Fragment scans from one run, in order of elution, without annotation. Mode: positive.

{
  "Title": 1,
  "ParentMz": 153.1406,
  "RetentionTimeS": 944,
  "masses": [96.0815, 98.0880, 109.0768, 111.0926, 115.0560, 125.0417, 125.1102, 137.1067, 151.1316, 153.1407],
  "heights": [68, 95, 96, 76, 72, 71, 112, 101, 64, 999]
}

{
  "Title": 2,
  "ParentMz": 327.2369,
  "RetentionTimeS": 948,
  "masses": [186.2208, 220.8773, 230.8677, 233.9079, 235.9010, 238.8852, 239.1596, 240.8754, 325.2190, 327.2376],
  "heights": [122, 152, 214, 149, 130, 124, 175, 149, 221, 999]
}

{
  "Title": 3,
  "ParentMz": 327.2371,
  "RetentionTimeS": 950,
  "masses": [171.0860, 177.8675, 192.9126, 212.8851, 215.8969, 234.9034, 236.9001, 238.8821, 267.1751, 327.2360],
  "heights": [135, 139, 145, 154, 328, 190, 268, 139, 141, 999]
}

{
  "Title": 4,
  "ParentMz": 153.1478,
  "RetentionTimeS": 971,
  "masses": [96.0856, 98.0896, 111.0980, 124.1052, 125.1159, 126.1198, 137.0894, 137.1105, 138.1177, 153.1474],
  "heights": [123, 73, 78, 46, 85, 23, 29, 33, 37, 999]
}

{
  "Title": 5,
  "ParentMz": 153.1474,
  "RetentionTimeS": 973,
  "masses": [68.0017, 96.0862, 111.0980, 112.0920, 112.1082, 123.0613, 125.1147, 137.0984, 151.0943, 153.1472],
  "heights": [44, 112, 91, 38, 67, 38, 130, 55, 40, 999]
}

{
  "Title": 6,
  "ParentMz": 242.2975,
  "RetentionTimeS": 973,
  "masses": [100.1209, 115.0248, 129.0556, 142.0538, 142.1674, 144.9900, 184.2169, 186.2326, 187.2320, 242.2973],
  "heights": [166, 75, 112, 82, 814, 80, 147, 285, 96, 999]
}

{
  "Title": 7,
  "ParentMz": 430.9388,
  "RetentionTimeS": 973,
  "masses": [90.9822, 122.9996, 129.0601, 158.9735, 184.8995, 226.9664, 265.2060, 283.2960, 310.8661, 429.3085],
  "heights": [93, 85, 95, 999, 156, 412, 93, 87, 85, 122]
}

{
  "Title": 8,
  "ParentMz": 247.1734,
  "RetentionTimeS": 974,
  "masses": [107.0634, 124.0906, 125.0951, 148.0909, 165.1174],
  "heights": [77, 999, 65, 410, 157]
}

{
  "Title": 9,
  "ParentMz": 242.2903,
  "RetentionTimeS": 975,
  "masses": [100.1154, 111.0357, 130.1603, 130.9461, 142.1629, 170.0893, 186.2257, 209.0171, 228.0995, 242.2897],
  "heights": [205, 126, 120, 78, 269, 82, 192, 95, 83, 999]
}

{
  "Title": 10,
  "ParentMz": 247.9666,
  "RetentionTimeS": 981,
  "masses": [113.9635, 114.9624, 115.9602, 117.9576, 124.0878, 133.9699, 148.0849, 165.1144, 179.8806, 189.1146],
  "heights": [268, 113, 595, 153, 999, 310, 341, 170, 144, 146]
}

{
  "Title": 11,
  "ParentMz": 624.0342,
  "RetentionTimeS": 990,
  "masses": [393.9680, 475.9927, 477.9887, 540.0041, 558.0146, 622.0288],
  "heights": [42, 44, 70, 162, 58, 999]
}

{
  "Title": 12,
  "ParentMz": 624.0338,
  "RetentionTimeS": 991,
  "masses": [393.9703, 475.9941, 477.9877, 540.0052, 558.0156, 622.0294],
  "heights": [41, 44, 70, 155, 57, 999]
}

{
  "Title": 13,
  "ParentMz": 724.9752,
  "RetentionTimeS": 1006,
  "masses": [246.8587, 347.8093, 540.0066, 582.0174, 683.9452, 685.9469, 701.9586, 703.9550, 711.9622, 724.9796],
  "heights": [189, 188, 232, 205, 259, 191, 999, 788, 164, 177]
}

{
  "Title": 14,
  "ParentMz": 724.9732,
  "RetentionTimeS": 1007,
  "masses": [496.9699, 582.0072, 626.9964, 681.9626, 683.9444, 701.9571, 703.9632, 704.9531, 713.9479, 714.9436],
  "heights": [156, 168, 149, 245, 178, 999, 716, 226, 171, 156]
}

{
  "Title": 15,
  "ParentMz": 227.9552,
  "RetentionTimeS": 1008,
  "masses": [96.9627, 97.9701, 100.9319, 117.9342, 118.9441, 128.9353, 135.9436, 144.9206, 145.9294, 163.9396],
  "heights": [285, 572, 409, 642, 433, 308, 279, 283, 999, 518]
}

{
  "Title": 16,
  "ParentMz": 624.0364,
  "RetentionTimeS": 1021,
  "masses": [477.9903, 540.0071, 558.0154, 622.0311],
  "heights": [68, 151, 59, 999]
}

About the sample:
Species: Homo sapiens
Instrument: maXis
Study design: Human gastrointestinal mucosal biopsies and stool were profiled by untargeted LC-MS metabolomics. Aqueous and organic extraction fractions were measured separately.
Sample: run type: standard; method: aqueous extract, maXis; material: internal standard mix
Project: Human dataset
